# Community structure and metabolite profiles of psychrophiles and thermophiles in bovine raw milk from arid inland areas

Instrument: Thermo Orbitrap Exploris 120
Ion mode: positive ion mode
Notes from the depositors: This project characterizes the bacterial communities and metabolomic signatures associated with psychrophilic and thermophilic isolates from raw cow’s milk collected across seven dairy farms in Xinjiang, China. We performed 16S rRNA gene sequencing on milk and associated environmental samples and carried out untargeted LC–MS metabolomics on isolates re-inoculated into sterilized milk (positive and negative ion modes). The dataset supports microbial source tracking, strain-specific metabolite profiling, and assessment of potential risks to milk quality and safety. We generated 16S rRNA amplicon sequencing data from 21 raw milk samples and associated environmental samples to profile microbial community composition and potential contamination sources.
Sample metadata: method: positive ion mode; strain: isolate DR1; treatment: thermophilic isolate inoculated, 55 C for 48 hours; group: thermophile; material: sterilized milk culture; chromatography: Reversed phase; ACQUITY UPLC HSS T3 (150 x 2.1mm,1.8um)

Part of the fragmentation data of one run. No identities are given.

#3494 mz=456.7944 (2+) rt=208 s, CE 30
m/e	height
246.1355	1000
202.1077	762
181.0732	481
127.9517	410
213.7041	408
245.3183	394

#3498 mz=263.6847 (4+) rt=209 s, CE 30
m/e	height
202.1081	1000
123.1171	804
193.1395	538
143.0946	521
302.1988	334
116.0712	270
193.6411	222
120.0810	214
184.1335	197
789.1615	173
110.9144	166
857.5068	159
777.7460	154
145.0500	140

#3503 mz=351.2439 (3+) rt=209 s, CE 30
m/e	height
202.1096	1000
193.1395	727
123.1176	662
334.7282	532
284.6841	316
234.1786	270
302.1972	263
184.1705	251
324.2134	232
143.0947	224
565.8327	218
490.7101	218
559.7586	196
286.1535	193

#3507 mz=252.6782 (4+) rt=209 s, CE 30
m/e	height
123.1172	1000
202.1090	811
171.1261	557
143.0945	411
258.1710	396
345.2404	272
302.1979	241
193.0874	223
171.6279	204
365.5808	189
284.9036	173
274.5755	166
140.1447	164
144.2519	153
560.5898	151
145.0498	150
273.2782	144
492.8695	143
192.0623	139
202.9778	133
185.9757	131
200.4603	127

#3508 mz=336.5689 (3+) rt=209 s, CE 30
m/e	height
171.1265	1000
202.1081	855
123.1175	841
282.8106	278

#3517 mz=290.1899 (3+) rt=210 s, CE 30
m/e	height
202.1081	1000
123.1170	661
102.0916	591
143.0947	312
302.1988	247
193.1392	233
345.2417	172
145.0503	154
164.6102	145
203.1117	139
243.1461	123
284.1863	105
114.5657	91
402.2134	84
324.2181	73
162.0781	67
245.1486	59
313.1643	54
262.6444	50
337.6166	49
332.4631	49
314.4792	47
131.0004	46
136.9147	43

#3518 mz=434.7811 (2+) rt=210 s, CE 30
m/e	height
102.0916	1000
202.1084	968
123.1174	457
334.7284	271
485.2885	270
284.1876	244
585.3756	187
234.1783	104
685.3907	102
335.2333	98
145.0509	94
234.6810	80
402.2130	74
203.1110	66
486.2862	65
257.5410	60
628.4232	55
128.2893	53
155.0957	53
145.8901	51

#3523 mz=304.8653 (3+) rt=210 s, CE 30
m/e	height
202.1092	1000
143.0948	778
123.1174	650
102.0921	639
302.1980	562
193.1401	507
253.8838	280
246.1334	270
145.0499	248
862.7217	241
245.1485	225
864.1100	207
349.7795	204
204.9775	196
462.0072	191
382.8031	172
110.5749	168
113.0225	167
161.0092	163

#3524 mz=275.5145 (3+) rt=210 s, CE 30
m/e	height
202.1093	1000
123.1174	694
171.1264	607
258.1701	455
143.0947	403
140.1436	326
145.0500	266
126.2415	193
146.3596	184
420.2072	174
208.5257	162
86.8318	151
101.6171	149

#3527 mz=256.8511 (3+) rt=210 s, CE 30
m/e	height
102.0916	1000
123.1167	701
193.1394	317
302.1985	317
202.1086	265
81.0700	200
345.2403	193
246.1326	129
85.0646	102
140.1431	100
437.4100	99
394.4803	92
243.1469	91
324.2178	91
429.8116	91
215.1537	88
331.2377	84
172.7665	82
101.0671	72

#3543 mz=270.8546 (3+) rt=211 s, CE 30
m/e	height
102.0915	1000
123.1172	919
144.1025	618
202.1070	437
193.1402	312
302.1988	281
87.0443	269
214.1444	209
102.0837	146
193.6407	127
145.8044	123
95.0860	120
146.1183	118
345.2420	114
346.2243	112
124.1206	101
145.0499	100
344.2089	99
140.3616	84
104.4841	82

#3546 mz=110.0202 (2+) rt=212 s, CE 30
m/e	height
87.0042	1000
77.9989	481
89.5069	377
98.5123	372
113.9639	264
110.0203	187
131.9746	171
88.0044	106
99.5124	78
154.9906	63
87.5055	56
98.0146	40
118.5279	39
86.0066	38
90.0083	30
99.0136	30

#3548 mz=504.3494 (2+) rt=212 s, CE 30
m/e	height
140.1438	1000
123.1174	691
202.1091	675
341.2456	664
585.3765	443
824.5251	396
504.3502	343
485.2840	342
284.1852	338
454.3042	332
497.0726	305
353.7531	298

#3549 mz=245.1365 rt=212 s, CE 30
m/e	height
86.0966	1000
245.1368	927
65.7200	52
161.7631	50
93.1970	47
144.7460	45

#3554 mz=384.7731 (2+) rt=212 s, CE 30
m/e	height
102.0917	1000
585.3756	325
123.1169	230
202.1089	162
284.1873	113
362.4192	110
442.9794	110
94.1055	94

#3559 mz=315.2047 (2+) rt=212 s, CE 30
m/e	height
102.0917	1000
123.1175	490
446.2417	339
346.1517	315
81.0701	155
202.1090	146
405.3496	123
113.1030	123
302.1967	120
329.0133	116
245.1477	113
256.2085	109
81.4594	107

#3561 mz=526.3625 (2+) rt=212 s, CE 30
m/e	height
375.7681	1000
123.1172	717
202.1081	693
868.5543	692
334.7285	688
184.1700	633
585.3762	565
526.3630	556
476.3178	449
485.2869	414
284.1861	391
869.5601	373
385.2718	360
376.2688	359
476.8191	274
325.7234	257
567.3661	256
285.1841	245
166.1595	224
284.6839	206
302.1978	205
335.2293	203
128.1075	179
467.3466	169
586.3804	155
768.4612	146
234.1786	132
456.3016	132
668.4492	128
568.3682	127
486.2917	109
245.1517	104
750.5348	102
870.5543	99
426.2743	93
326.2269	86

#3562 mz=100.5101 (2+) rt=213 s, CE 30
m/e	height
59.0605	1000
79.0179	530
70.0129	249
88.0237	173
67.5102	141
86.2743	120
55.0547	116
133.7912	113
116.8155	110
52.1213	107
102.3614	107
72.4206	101
90.6806	100
61.1266	100

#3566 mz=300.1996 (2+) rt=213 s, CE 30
m/e	height
143.0944	1000
216.1235	750
202.1080	552
250.1550	445
123.1171	444
193.1389	308
245.1504	260
159.0656	242
85.0649	235
459.2709	222
184.1338	175
302.1974	150
143.5960	148
81.0700	146
250.6562	137
324.2190	108
221.6258	95
227.1399	91
140.1438	89
165.1075	87
217.1270	82
341.2434	79
193.6402	78
345.2393	74
99.0442	74
156.1026	73
123.0786	68
115.0393	68
176.0921	61
162.0767	59
203.1109	58
460.2738	58
67.0545	57
114.5654	51
155.6049	50
416.2288	46

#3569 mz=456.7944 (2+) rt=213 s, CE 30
m/e	height
102.0919	1000
202.1078	652
123.1174	632
246.1343	482
356.7464	307
334.7278	301
284.1859	294
429.4902	291
270.5659	281
149.5327	253
133.9977	214

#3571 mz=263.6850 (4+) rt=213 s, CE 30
m/e	height
123.1172	1000
202.1081	893
193.1390	728
143.0945	456
302.1971	454
345.2395	229
145.0499	205
193.6404	158
114.5655	141
245.1509	138
284.1859	130
324.2180	107
184.1338	105
162.0767	101
227.1400	97
303.2000	92
203.1117	84
124.1203	83
143.5959	79
234.1787	76
164.6099	69
293.1933	53
228.1239	50
184.1705	43
346.2421	43
120.0814	42
445.2572	38
169.0983	38
128.1077	37
243.1474	36
206.1477	33
402.2128	32
165.1089	32
223.4895	31
156.1026	31
424.3066	31

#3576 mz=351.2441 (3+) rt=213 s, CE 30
m/e	height
202.1080	1000
123.1171	884
193.1389	861
302.1970	490
334.7283	384
284.1860	279
284.6848	267
585.3757	234
285.1848	223
234.1786	220
143.0944	202
324.2173	194
335.2304	193
184.1693	179
485.2858	178
184.1339	175
193.6400	163
345.2398	151
385.2725	141
203.1110	109
434.7814	97
245.1496	93
128.1071	92
145.0494	91
586.3815	89
317.8807	79
234.6797	74
327.2289	73
685.3947	73
303.1998	68
124.1208	68
435.2841	67
628.4176	64
528.3314	53
228.1237	51
162.0769	51

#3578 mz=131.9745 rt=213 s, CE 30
m/e	height
86.0966	1000
88.0045	61
89.9400	57
107.9506	47
87.1001	45
113.9640	42
72.9375	39
69.0704	34
89.0015	32

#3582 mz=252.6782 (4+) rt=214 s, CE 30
m/e	height
123.1173	1000
202.1082	778
171.1257	565
258.1712	391
193.1390	336
302.1979	201
143.0950	196
140.1439	172
145.0503	166
171.6277	113
184.1336	103
345.2418	97
162.0762	96
324.2168	94
193.0867	92
245.1502	90
124.1205	87
227.1400	86
193.6410	81
234.1785	77
284.1879	75
142.5965	67
301.2109	67
259.1754	66
164.6110	62
203.1106	58
114.5648	55
202.1322	54
212.1660	54
118.7778	47
619.2924	46
694.3411	42
262.9606	40
400.5066	38

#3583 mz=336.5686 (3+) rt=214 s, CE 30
m/e	height
202.1081	1000
123.1172	950
171.1257	694
258.1708	460
193.1398	353
312.7155	299
140.1438	232
412.7706	185
212.1651	163
171.6276	162
203.1136	156
184.1344	154
285.1848	134
284.1885	128
302.1976	127
234.1809	126
324.2191	118
193.6406	117
143.0949	116
284.6856	114
245.1501	112
385.2771	103
228.1247	101
194.0306	96
325.2280	94
109.4792	91
585.3820	86
118.0773	86
796.4144	86

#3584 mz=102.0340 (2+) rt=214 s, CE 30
m/e	height
79.0180	1000
70.0127	318
88.0233	258
56.9649	225
67.5101	162
90.5260	124
58.5047	85
76.5154	47
79.5199	46
81.5208	37
59.0605	35
85.0285	31

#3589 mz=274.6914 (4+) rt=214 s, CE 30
m/e	height
123.1171	1000
202.1083	680
143.0946	446
246.1346	252
357.1236	234
369.1858	218
212.7906	211
238.3344	210
302.1973	202
122.8777	201
140.8620	190

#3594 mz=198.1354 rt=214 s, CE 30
m/e	height
198.1353	1000
156.0883	397
74.0968	199
99.4864	96
91.5148	93
61.4824	89

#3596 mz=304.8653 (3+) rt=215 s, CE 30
m/e	height
102.0916	1000
123.1172	908
202.1080	753
143.0945	465
193.1390	380
346.1508	345
302.1974	309
145.0499	294
265.1599	282
446.2401	262
215.1158	198
246.1339	185
345.2399	142
253.8817	140
324.2182	125
165.1089	114
114.5657	113
245.1503	105
184.1340	102
193.6415	101
203.1124	84
124.1213	81
265.6628	79
143.5965	73
227.1398	72
103.0949	66
186.5867	66
184.1700	62
315.1690	62
164.6103	61
347.1549	59
215.1520	58
146.1183	57
276.8975	54
208.8840	54
162.0774	49

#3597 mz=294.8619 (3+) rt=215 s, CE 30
m/e	height
202.1077	1000
143.0946	925
123.1171	682
216.1234	428
250.1540	311
302.1982	275
184.1340	179
245.1504	169
143.5966	154
159.0657	149
162.0770	114
459.2697	110
190.1251	109
203.1120	102
324.2190	99
145.0505	91
123.0783	89
243.1474	87
140.1449	83
254.6373	75
346.9403	74
503.8580	73
206.8049	68
156.1030	67
288.2675	63

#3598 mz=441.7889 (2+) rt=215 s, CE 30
m/e	height
216.1239	1000
202.1079	623
123.1172	550
334.7279	486
284.6837	440
585.3813	373
184.1333	344
285.1857	343
234.1784	283
184.1706	262
485.2870	242
335.2322	237
391.7462	202
250.1561	170
441.7888	162
264.6691	156
159.0660	138
586.3771	137
324.2180	134
528.3310	130
284.1864	128
327.2314	120
392.2495	113
302.1952	108
291.1937	106
486.2838	96
388.7781	85
250.6576	80
231.2247	78
172.4030	76
92.5589	75
193.2431	69

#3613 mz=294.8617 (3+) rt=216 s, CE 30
m/e	height
143.0944	1000
202.1079	865
123.1171	669
216.1237	529
245.1499	251
302.1968	241
250.1546	211
184.1338	200
143.5960	181
145.0500	124
162.0759	122
159.0658	122
227.1399	121
114.5657	118
416.2267	102
203.1111	84
324.2190	84
291.1951	72
193.1395	72
123.0789	65
250.6561	61
459.2719	61
190.1259	61
124.1207	57
264.6671	57
169.0984	57
184.6351	53
156.1029	53
284.1869	52
99.0447	51
95.0857	50
345.2383	50
115.0388	48
217.1275	47
251.1582	36
291.6950	34

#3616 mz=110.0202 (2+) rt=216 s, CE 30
m/e	height
87.0042	1000
77.9989	468
98.5122	398
89.5069	397
113.9639	255
110.0203	216
131.9745	181
88.0044	97
99.5124	78
154.9906	72
87.5054	56
118.5279	45
98.0145	43
86.0066	35
99.0135	33
107.0199	33
90.0084	31

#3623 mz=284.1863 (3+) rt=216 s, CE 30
m/e	height
143.0944	1000
202.1079	961
123.1171	714
245.1497	279
184.1335	198
402.2121	145
143.5961	135
145.0507	127
114.5653	117
227.1396	109
203.1122	90
162.0764	73
156.1031	73
797.4953	66
328.5417	64
578.7850	60
116.2629	60
130.3180	59
582.9376	59
112.4410	59

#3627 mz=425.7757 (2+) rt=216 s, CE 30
m/e	height
284.6838	1000
202.1080	422
123.1172	410
384.7369	393
184.1344	337
425.7760	240
285.1860	232
485.2850	125
264.6695	115
528.3293	115
385.2421	114
297.6922	109
567.3698	104
285.6856	87
143.0946	84
385.7419	79
203.1127	67
367.2598	66
284.1848	65
131.0366	56
668.2482	52
124.6598	51
415.6069	51
315.3336	50
223.2106	49
173.9226	45

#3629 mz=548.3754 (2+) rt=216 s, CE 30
m/e	height
356.7417	1000
202.1079	708
146.1185	611
912.5676	528
913.5709	386
123.1172	359
548.3789	352
429.2927	332
346.4026	322
249.6510	318
162.7949	301

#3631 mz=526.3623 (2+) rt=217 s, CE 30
m/e	height
375.7678	1000
868.5551	880
123.1171	841
526.3626	720
334.7288	709
202.1080	679
184.1702	635
585.3759	618
485.2867	535
476.3181	471
284.1868	425
385.2719	421
869.5585	411
376.2699	411
567.3666	285
285.1836	281
335.2303	277
302.1961	235
325.7234	225
128.1075	225
284.6833	222
476.8213	210
166.1594	204
467.3488	201
586.3794	194
768.4630	169
234.1783	159
870.5598	155
668.4520	150
486.2906	140
326.2251	132
456.3026	132
376.7727	130
426.2752	122
568.3682	122
750.5258	106

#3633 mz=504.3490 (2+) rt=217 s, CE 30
m/e	height
334.7278	1000
123.1178	768
140.1440	717
824.5307	683
585.3711	569
202.1077	564
485.2863	505
341.2457	475
178.0514	467
504.3495	416
317.2593	395
236.4175	377
284.1856	369
964.7457	351
170.4687	346
338.6373	335
289.1047	302

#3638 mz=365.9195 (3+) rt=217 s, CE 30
m/e	height
202.1083	1000
123.1172	923
193.1406	598
146.1180	425
877.6062	397
284.1879	351
214.0145	321
351.2834	320
356.7347	314
121.1066	294
142.7923	277
143.0938	271

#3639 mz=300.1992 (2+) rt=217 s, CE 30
m/e	height
102.0916	1000
123.1172	733
216.1237	688
302.1974	399
143.0947	274
416.2297	261
81.0701	257
202.1081	256
159.0658	221
193.1399	130
300.1986	117
103.0952	109
84.0807	105
140.1447	104
99.0446	100
126.0553	83
72.3682	79
123.3634	78
101.9008	76
67.2566	68
